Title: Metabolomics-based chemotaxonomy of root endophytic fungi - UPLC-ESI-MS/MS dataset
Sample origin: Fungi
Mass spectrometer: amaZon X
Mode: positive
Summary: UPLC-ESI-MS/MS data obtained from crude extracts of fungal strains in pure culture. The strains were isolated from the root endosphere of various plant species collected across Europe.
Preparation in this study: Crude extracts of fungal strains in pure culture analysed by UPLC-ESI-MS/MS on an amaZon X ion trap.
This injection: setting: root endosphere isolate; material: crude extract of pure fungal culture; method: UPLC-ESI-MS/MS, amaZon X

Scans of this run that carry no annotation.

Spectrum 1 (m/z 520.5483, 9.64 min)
msms = [(184.045,100),(185.074,3),(502.259,98),(503.239,16),(503.415,3),(504.352,7)]

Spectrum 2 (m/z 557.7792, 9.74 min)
msms = [(215.176,10),(227.142,8),(251.147,13),(271.190,10),(293.284,12),(321.336,7),(335.238,8),(349.244,8),(387.311,7),(391.326,12),(401.318,16),(409.423,17),(415.420,10),(423.272,12),(437.344,8),(473.321,12),(503.429,17),(521.389,94),(522.368,32),(539.431,100),(539.915,8),(540.438,28)]

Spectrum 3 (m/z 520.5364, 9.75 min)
msms = [(184.049,40),(185.039,4),(416.273,3),(431.279,8),(432.293,11),(501.275,3),(502.294,100),(503.308,43),(504.294,5)]

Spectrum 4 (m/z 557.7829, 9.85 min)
msms = [(209.135,14),(215.217,13),(295.185,10),(325.115,11),(342.202,10),(401.339,20),(405.296,10),(409.295,11),(416.236,10),(423.267,14),(437.358,12),(451.361,13),(473.374,16),(474.381,11),(487.399,14),(503.544,20),(521.397,96),(522.408,27),(539.360,100),(540.327,44),(542.056,10),(556.177,13)]

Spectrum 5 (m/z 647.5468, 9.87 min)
msms = [(331.087,9),(333.117,36),(334.188,28),(350.156,12),(351.090,48),(352.080,19),(353.154,12),(415.191,10),(527.389,9),(603.232,66),(609.853,9),(610.298,100),(610.860,17),(611.215,89),(612.125,21),(627.259,16),(627.828,12),(628.263,52),(628.511,16),(629.228,77),(630.016,11),(630.362,17)]

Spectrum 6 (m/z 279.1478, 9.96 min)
msms = [(123.107,29),(131.074,18),(135.148,16),(137.083,38),(147.108,24),(149.112,26),(151.112,39),(159.137,23),(161.102,25),(163.127,20),(165.156,26),(173.099,40),(177.064,30),(179.167,17),(187.098,41),(191.084,17),(195.091,28),(209.140,30),(219.101,16),(223.168,35),(243.155,100),(261.178,60)]

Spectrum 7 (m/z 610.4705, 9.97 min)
msms = [(314.101,6),(330.131,7),(332.138,100),(333.136,24),(334.095,21),(346.139,10),(384.056,6),(441.237,6),(453.145,9),(454.222,6),(466.252,9),(467.248,9),(481.363,5),(499.195,19),(523.264,6),(525.185,8),(539.148,21),(551.274,6),(553.152,6),(554.244,12),(592.273,19),(594.263,6)]

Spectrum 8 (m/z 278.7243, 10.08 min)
msms = [(119.094,23),(121.132,41),(135.176,65),(147.086,40),(149.109,52),(159.160,26),(161.088,58),(163.133,53),(173.118,30),(175.141,41),(177.135,29),(179.071,29),(185.191,23),(217.165,37),(221.080,55),(231.126,34),(235.154,25),(241.136,78),(243.192,32),(259.189,100),(260.140,31),(261.141,27)]

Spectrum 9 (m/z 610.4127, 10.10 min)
msms = [(286.097,14),(317.156,41),(332.092,44),(333.188,14),(353.111,15),(384.100,13),(425.300,16),(437.259,14),(441.227,21),(449.230,15),(467.107,16),(490.286,13),(497.317,14),(509.207,17),(548.321,21),(573.113,13),(590.308,21),(591.248,73),(592.257,80),(593.274,100),(594.294,38),(600.287,14)]

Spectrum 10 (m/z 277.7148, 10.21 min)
msms = [(107.110,30),(121.043,17),(133.161,14),(135.080,64),(147.109,36),(149.124,39),(159.087,17),(161.069,29),(163.082,28),(175.166,15),(179.115,70),(185.130,15),(189.028,20),(199.153,15),(217.133,27),(221.091,31),(231.096,26),(235.192,14),(241.122,30),(242.193,16),(259.107,100),(260.147,33)]

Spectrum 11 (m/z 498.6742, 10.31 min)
msms = [(236.105,11),(480.350,100),(481.313,29),(482.311,4)]

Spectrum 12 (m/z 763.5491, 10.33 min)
msms = [(317.192,24),(423.163,16),(441.173,15),(467.298,20),(469.234,12),(491.136,13),(519.148,11),(563.204,16),(643.437,22),(691.202,41),(699.065,12),(717.310,14),(719.266,100),(720.298,27),(721.359,19),(729.266,14),(743.243,22),(743.456,20),(744.323,36),(745.398,16),(746.232,21),(761.465,12)]

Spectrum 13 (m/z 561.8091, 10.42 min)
msms = [(293.179,11),(321.200,12),(347.276,11),(395.430,11),(413.238,25),(415.358,11),(417.444,27),(419.382,22),(431.318,78),(432.427,26),(433.388,27),(434.391,12),(445.445,33),(446.472,12),(449.277,18),(450.276,24),(463.264,21),(508.509,10),(525.402,100),(526.459,55),(543.410,84),(544.502,34)]

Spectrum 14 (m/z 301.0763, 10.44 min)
msms = [(130.959,12),(170.810,8),(187.116,4),(200.991,11),(202.119,5),(215.021,8),(221.084,5),(237.085,7),(245.032,100),(264.178,7),(265.053,5),(270.283,12),(273.179,5),(281.205,5),(283.262,13),(284.208,5)]

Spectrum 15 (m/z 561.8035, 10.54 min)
msms = [(293.265,13),(307.230,11),(315.267,12),(405.367,14),(413.367,16),(417.358,19),(419.396,15),(421.212,13),(423.298,11),(431.375,54),(432.452,14),(433.405,43),(435.356,15),(445.375,35),(449.366,30),(450.418,10),(463.350,14),(507.335,16),(525.460,100),(526.480,32),(543.423,93),(544.355,29)]

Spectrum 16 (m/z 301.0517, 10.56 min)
msms = [(129.058,15),(159.053,12),(161.053,35),(175.070,43),(179.022,38),(189.116,17),(203.241,18),(213.147,15),(243.929,28),(244.941,96),(245.202,33),(253.142,23),(258.116,22),(263.259,43),(264.177,11),(270.210,28),(270.772,33),(271.122,17),(281.145,100),(282.166,51),(283.215,34),(284.115,20)]

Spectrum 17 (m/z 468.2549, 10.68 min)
msms = [(242.097,6),(254.095,12),(266.163,9),(268.181,12),(270.147,7),(282.123,100),(283.195,35),(284.165,67),(285.139,14),(286.157,7),(312.076,5),(319.300,5),(389.195,7),(423.228,5),(426.270,5),(431.254,11),(448.254,8),(449.268,47),(450.231,31),(450.428,9),(451.277,19),(452.263,17)]

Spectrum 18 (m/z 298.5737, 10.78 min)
msms = [(109.147,4),(183.105,23),(189.116,4),(243.108,12),(261.195,6),(279.194,100),(280.105,17)]

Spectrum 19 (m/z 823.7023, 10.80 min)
msms = [(423.212,29),(477.177,26),(509.340,17),(551.116,15),(569.234,55),(623.226,100),(677.298,66),(695.341,54),(704.532,19),(751.294,58),(769.297,62),(770.326,23),(776.241,16),(777.469,22),(786.214,16),(802.994,15),(803.241,19),(803.471,19),(804.449,66),(805.476,39),(806.392,35),(821.405,25)]

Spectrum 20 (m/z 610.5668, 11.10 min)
msms = [(480.323,38),(481.324,14),(498.356,100),(499.330,33),(500.305,3)]

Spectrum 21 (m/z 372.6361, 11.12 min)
msms = [(120.082,30),(207.116,11),(259.007,61),(268.230,43),(283.163,25),(292.982,11),(303.071,15),(310.383,15),(317.300,9),(325.239,13),(326.157,10),(328.364,38),(329.222,12),(335.116,30),(347.759,9),(351.032,15),(351.980,12),(353.209,100),(353.404,24),(354.241,53),(355.065,18),(356.111,12)]

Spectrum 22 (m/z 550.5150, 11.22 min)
msms = [(236.049,100),(237.072,9),(238.079,7),(272.131,5),(294.112,17),(295.073,6),(377.153,8),(448.382,3),(504.396,7),(531.240,6),(532.315,12),(533.204,16)]

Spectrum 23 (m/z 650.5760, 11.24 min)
msms = [(236.081,100),(237.063,20),(238.022,4),(294.148,20),(295.322,3),(332.179,3),(338.097,5),(377.844,4),(548.393,4),(548.977,4),(549.353,8),(577.421,5),(586.140,6),(598.110,6),(604.362,19),(605.423,4),(622.396,5),(623.318,6),(632.277,10),(633.389,6),(634.395,5)]

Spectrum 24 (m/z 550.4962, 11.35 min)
msms = [(221.050,6),(234.053,6),(236.009,52),(237.063,13),(238.085,7),(294.115,6),(311.123,7),(335.190,6),(337.139,6),(377.207,37),(378.131,14),(393.108,10),(395.165,9),(449.126,16),(489.259,6),(506.075,5),(509.972,6),(531.240,52),(532.180,14),(532.396,9),(533.213,100),(534.191,49)]

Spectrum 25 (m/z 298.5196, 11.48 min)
msms = [(116.051,13),(150.983,28),(175.085,39),(195.178,28),(201.147,17),(209.241,23),(213.178,14),(226.928,14),(228.116,11),(233.178,16),(237.115,14),(240.181,21),(245.147,14),(261.088,30),(268.293,15),(270.304,18),(271.209,12),(273.709,11),(274.866,16),(279.207,100),(280.262,20),(281.272,11)]

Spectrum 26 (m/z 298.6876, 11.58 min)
msms = [(125.053,10),(152.146,9),(165.022,17),(187.116,9),(193.115,12),(194.959,19),(197.046,29),(201.152,14),(221.148,27),(221.866,11),(243.240,15),(245.272,8),(246.185,13),(256.116,25),(263.191,32),(268.090,11),(269.146,12),(270.305,41),(279.200,100),(280.056,13),(280.984,37),(281.314,48)]

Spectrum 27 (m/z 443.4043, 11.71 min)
msms = [(143.021,14),(261.041,39),(266.085,12),(279.167,12),(285.200,16),(311.250,70),(312.191,14),(325.261,54),(326.291,15),(337.144,16),(374.230,15),(384.269,12),(385.303,14),(397.221,12),(405.284,12),(407.268,13),(409.236,28),(423.251,52),(423.969,25),(424.255,27),(425.266,100),(426.239,47)]

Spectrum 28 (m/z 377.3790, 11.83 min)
msms = [(133.017,17),(135.959,20),(155.023,21),(182.841,15),(195.071,100),(199.147,21),(231.928,14),(235.147,15),(249.141,45),(250.090,26),(251.136,56),(271.338,14),(293.154,21),(299.272,15),(300.302,16),(308.023,14),(331.062,17),(332.185,15),(335.209,14),(338.147,25),(358.188,19),(359.191,37)]

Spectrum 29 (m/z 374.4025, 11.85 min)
msms = [(119.053,41),(124.991,19),(157.086,17),(179.203,25),(197.062,25),(223.255,25),(243.127,26),(248.899,16),(249.154,42),(263.245,20),(289.126,25),(291.123,20),(296.928,16),(302.054,18),(314.362,16),(327.197,16),(328.226,22),(337.170,24),(354.346,100),(355.157,43),(356.252,33),(368.136,28)]

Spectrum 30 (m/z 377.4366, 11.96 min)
msms = [(129.106,23),(142.065,27),(151.023,23),(157.047,39),(159.083,31),(171.156,50),(184.996,31),(195.064,100),(223.121,42),(249.136,53),(251.089,36),(278.188,34),(283.175,46),(292.148,39),(293.142,87),(294.129,34),(307.141,64),(318.084,24),(331.058,22),(359.088,46),(359.388,53),(375.207,24)]

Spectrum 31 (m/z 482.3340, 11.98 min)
msms = [(226.160,15),(283.156,12),(326.319,3),(344.321,54),(345.297,13),(355.207,10),(379.301,5),(462.245,5),(463.379,5),(464.423,22),(465.321,100),(466.299,21)]

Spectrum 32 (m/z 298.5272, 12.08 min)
msms = [(109.084,55),(113.147,45),(158.178,22),(167.053,32),(175.136,36),(187.146,36),(201.022,25),(207.147,42),(243.135,49),(253.210,24),(254.156,100),(255.209,30),(261.271,85),(265.084,44),(269.084,75),(278.149,48),(279.291,88),(280.120,92),(281.163,64),(289.959,28)]

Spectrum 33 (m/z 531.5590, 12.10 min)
msms = [(253.087,14),(274.109,64),(275.014,22),(317.232,13),(319.073,13),(335.190,17),(349.133,20),(389.130,15),(411.277,14),(420.062,14),(449.147,14),(451.387,16),(473.302,16),(485.969,15),(487.203,14),(495.278,22),(511.272,16),(512.319,100),(513.296,61),(514.333,30),(515.252,62),(529.399,20)]

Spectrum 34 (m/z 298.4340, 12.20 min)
msms = [(110.962,47),(113.139,18),(121.115,34),(131.177,12),(160.116,23),(170.021,18),(172.994,19),(193.178,13),(209.084,29),(213.145,12),(215.116,100),(219.178,18),(233.209,31),(234.840,13),(239.084,46),(242.116,19),(243.053,18),(253.116,23),(260.991,76),(278.329,85),(279.196,100),(280.147,12)]

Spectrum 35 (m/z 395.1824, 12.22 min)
msms = [(195.047,11),(227.147,7),(241.121,8),(251.134,27),(267.101,11),(269.206,39),(271.173,17),(283.201,14),(293.227,35),(294.203,8),(305.144,8),(307.185,22),(309.170,8),(311.201,76),(312.238,12),(323.180,11),(325.227,14),(335.292,9),(375.254,60),(376.285,16),(377.308,100),(378.337,21)]

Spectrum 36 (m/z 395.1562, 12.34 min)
msms = [(149.023,29),(197.056,25),(231.037,35),(251.171,41),(267.051,49),(268.109,48),(269.070,41),(277.133,30),(293.156,27),(306.153,33),(309.217,34),(311.253,55),(335.329,32),(347.079,47),(348.175,30),(357.102,27),(358.292,33),(375.216,100),(376.208,28),(377.119,33),(377.352,42),(378.235,44)]

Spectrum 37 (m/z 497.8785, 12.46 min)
msms = [(229.098,100),(230.124,10),(283.109,6),(313.315,4),(314.166,59),(315.151,4),(317.187,4),(427.228,5),(452.305,3),(477.322,4),(478.285,8),(479.269,21),(480.308,13),(481.337,7)]

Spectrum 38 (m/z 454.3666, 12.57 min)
msms = [(242.146,28),(243.305,5),(269.886,12),(270.170,100),(271.155,22)]

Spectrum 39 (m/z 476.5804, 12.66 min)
msms = [(290.144,15),(291.131,12),(292.159,100),(293.194,11)]

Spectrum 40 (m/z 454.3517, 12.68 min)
msms = [(242.182,20),(268.206,78),(269.175,24),(270.133,100),(271.141,13),(393.253,3),(435.312,19),(436.322,4),(437.335,6)]

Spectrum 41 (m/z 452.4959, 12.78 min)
msms = [(167.154,8),(240.178,19),(268.142,100),(269.161,11)]

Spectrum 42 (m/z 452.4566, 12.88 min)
msms = [(167.164,10),(240.120,16),(268.129,100),(269.120,15)]

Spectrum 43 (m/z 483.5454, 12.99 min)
msms = [(200.182,20),(228.151,19),(293.248,47),(294.104,26),(313.178,18),(349.116,20),(379.273,30),(421.241,19),(425.202,26),(433.959,21),(435.305,21),(436.089,24),(439.140,24),(440.321,33),(447.423,21),(463.291,30),(464.283,24),(465.232,95),(466.348,100),(467.137,33),(467.324,26),(475.773,21)]

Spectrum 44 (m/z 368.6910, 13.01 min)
msms = [(117.990,11),(144.084,15),(165.155,6),(168.114,12),(184.179,7),(187.147,6),(200.241,13),(227.930,6),(228.273,34),(254.011,8),(255.101,11),(257.116,14),(267.053,12),(283.053,6),(294.209,7),(307.120,7),(312.259,11),(324.114,13),(344.309,8),(349.319,27),(350.279,100),(351.329,26)]

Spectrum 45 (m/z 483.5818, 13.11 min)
msms = [(200.228,23),(213.238,15),(226.995,74),(228.065,15),(256.270,12),(272.201,30),(283.120,29),(301.284,18),(341.063,15),(343.206,12),(355.155,14),(357.206,14),(440.146,13),(443.107,16),(461.334,13),(464.192,38),(464.369,19),(465.314,100),(465.859,13),(466.294,100),(476.210,15),(481.501,13)]

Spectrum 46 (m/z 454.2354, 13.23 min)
msms = [(167.128,10),(240.138,18),(241.189,5),(268.155,100),(269.142,21),(270.154,4),(286.064,10),(312.340,8)]

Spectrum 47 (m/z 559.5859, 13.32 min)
msms = [(210.002,7),(308.319,9),(357.268,7),(435.269,7),(439.371,100),(440.361,22),(441.387,6),(443.333,13),(446.283,8),(461.359,7),(479.301,39),(480.281,9),(501.418,7),(512.085,6),(513.400,7),(514.305,10),(531.277,8),(540.377,13),(541.291,9),(542.231,10),(551.291,17),(551.922,8)]

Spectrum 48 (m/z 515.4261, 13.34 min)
msms = [(228.133,12),(229.189,15),(256.250,67),(257.224,100),(283.238,45),(284.213,71),(311.198,23),(312.350,23),(317.161,25),(349.124,34),(395.293,60),(396.468,11),(435.266,19),(455.310,15),(471.384,12),(479.281,13),(496.333,32),(497.277,33),(498.309,24),(499.291,12),(506.790,13),(507.172,15)]

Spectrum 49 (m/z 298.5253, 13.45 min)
msms = [(111.147,22),(127.115,20),(132.867,19),(181.053,30),(199.101,27),(201.091,37),(213.155,72),(215.140,58),(216.022,32),(229.241,19),(241.165,63),(243.179,24),(245.186,38),(251.059,100),(260.072,74),(270.130,43),(270.330,17),(278.086,38),(279.238,76),(280.208,72),(286.990,22),(296.178,50)]

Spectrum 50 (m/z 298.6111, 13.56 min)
msms = [(111.084,81),(116.084,14),(117.138,18),(129.132,41),(131.051,15),(149.991,15),(167.115,26),(170.022,30),(173.020,15),(185.077,24),(197.013,35),(209.210,21),(229.232,76),(238.928,27),(240.272,18),(241.022,45),(251.053,18),(256.178,62),(278.123,49),(279.202,100),(281.272,23)]

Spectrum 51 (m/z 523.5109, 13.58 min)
msms = [(177.072,15),(211.115,16),(257.153,49),(283.173,34),(301.215,26),(323.116,17),(339.181,100),(351.193,19),(377.263,17),(443.284,17),(449.265,30),(451.330,66),(463.219,51),(477.211,19),(503.341,37),(504.354,50),(505.325,53),(506.388,43),(507.303,98),(518.295,19),(519.291,17),(521.453,33)]

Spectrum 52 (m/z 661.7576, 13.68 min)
msms = [(292.146,17),(293.086,6),(295.210,7),(381.188,5),(430.351,4),(476.319,100),(477.326,30),(479.438,5),(495.183,6),(534.497,6),(535.329,6),(543.328,11),(545.272,5),(551.235,11),(589.265,7),(601.417,6),(607.352,9),(617.457,6),(625.387,5),(629.289,4),(642.318,7),(643.444,7)]

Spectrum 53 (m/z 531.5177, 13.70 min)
msms = [(195.065,93),(239.056,43),(251.035,28),(319.165,36),(339.153,26),(346.239,45),(363.185,38),(401.185,41),(411.203,100),(429.397,25),(445.219,34),(457.261,25),(480.965,42),(486.244,24),(487.207,30),(497.227,32),(503.273,47),(504.991,24),(512.408,50),(513.195,62),(514.271,73),(515.367,71)]

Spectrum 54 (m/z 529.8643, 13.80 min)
msms = [(284.022,32),(294.991,35),(337.181,50),(352.272,78),(356.240,33),(366.148,47),(395.209,34),(396.084,64),(417.254,43),(418.461,47),(449.147,49),(472.084,33),(483.338,47),(484.280,61),(485.310,85),(492.523,56),(494.241,46),(503.241,49),(510.346,100),(511.206,40),(511.397,55),(512.166,47)]

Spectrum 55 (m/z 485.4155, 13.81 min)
msms = [(177.079,26),(196.178,32),(197.165,20),(226.882,33),(228.224,23),(255.093,48),(256.204,23),(283.203,23),(330.208,23),(376.278,23),(379.116,19),(427.182,21),(441.365,38),(463.370,30),(464.383,43),(465.306,100),(466.420,60),(467.300,72),(480.429,32),(481.362,87),(482.684,29),(483.470,20)]

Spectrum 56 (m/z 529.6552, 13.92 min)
msms = [(287.077,21),(297.146,18),(301.122,21),(313.191,24),(329.145,20),(342.192,18),(360.400,65),(377.174,31),(401.064,20),(468.350,32),(471.358,48),(482.225,19),(483.330,61),(484.219,60),(485.231,75),(489.138,24),(493.710,20),(499.281,21),(510.274,44),(511.414,100),(512.306,49),(513.317,25)]

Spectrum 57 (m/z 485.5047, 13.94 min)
msms = [(188.991,38),(228.916,47),(255.284,46),(280.145,45),(305.245,50),(316.324,41),(328.155,48),(329.237,39),(396.366,40),(399.148,36),(400.307,41),(413.188,55),(422.270,40),(436.835,41),(439.270,49),(441.363,67),(449.291,39),(462.826,52),(466.277,100),(467.315,78),(468.223,37),(483.463,37)]

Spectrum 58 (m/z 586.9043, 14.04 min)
msms = [(290.162,48),(291.160,10),(402.231,50),(403.284,7),(474.306,100),(475.300,29),(476.297,7)]

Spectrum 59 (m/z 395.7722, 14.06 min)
msms = [(131.100,9),(159.049,9),(213.147,9),(227.049,13),(251.164,25),(253.102,9),(265.153,12),(269.176,36),(270.138,14),(271.176,13),(280.112,10),(293.229,28),(294.202,8),(307.160,11),(311.202,100),(312.138,10),(325.168,22),(335.225,11),(350.226,8),(372.743,8),(377.307,92),(378.338,33)]

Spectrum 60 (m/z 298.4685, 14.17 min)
msms = [(123.020,11),(127.084,37),(143.080,5),(148.053,48),(151.021,12),(157.207,10),(177.895,9),(185.053,9),(201.152,51),(204.892,4),(224.929,43),(226.024,90),(226.215,37),(229.178,100),(239.240,25),(240.147,43),(241.176,11),(252.929,23),(261.262,62),(268.241,53),(279.209,46)]

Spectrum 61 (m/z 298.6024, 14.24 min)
msms = [(102.961,59),(111.021,34),(113.053,40),(133.022,18),(198.772,9),(217.178,67),(239.053,100),(255.239,17),(268.293,19),(279.085,28),(281.084,26),(282.334,79)]

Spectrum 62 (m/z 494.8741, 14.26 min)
msms = [(176.979,11),(268.156,32),(270.280,100),(283.093,10),(295.156,9),(363.152,9),(377.416,11),(381.198,11),(419.195,8),(434.448,12),(435.264,10),(448.154,8),(449.266,12),(450.231,13),(451.205,25),(453.109,13),(459.231,11),(475.361,15),(476.352,18),(477.292,27),(478.200,14),(479.289,17)]

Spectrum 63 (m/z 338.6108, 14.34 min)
msms = [(111.131,7),(121.096,6),(135.153,8),(137.177,5),(149.149,13),(163.122,10),(177.165,7),(181.188,4),(191.179,6),(198.227,5),(205.179,6),(219.200,4),(226.233,8),(233.226,7),(240.236,4),(254.289,6),(268.188,5),(282.327,5),(303.279,90),(304.315,22),(321.291,100),(322.311,19)]
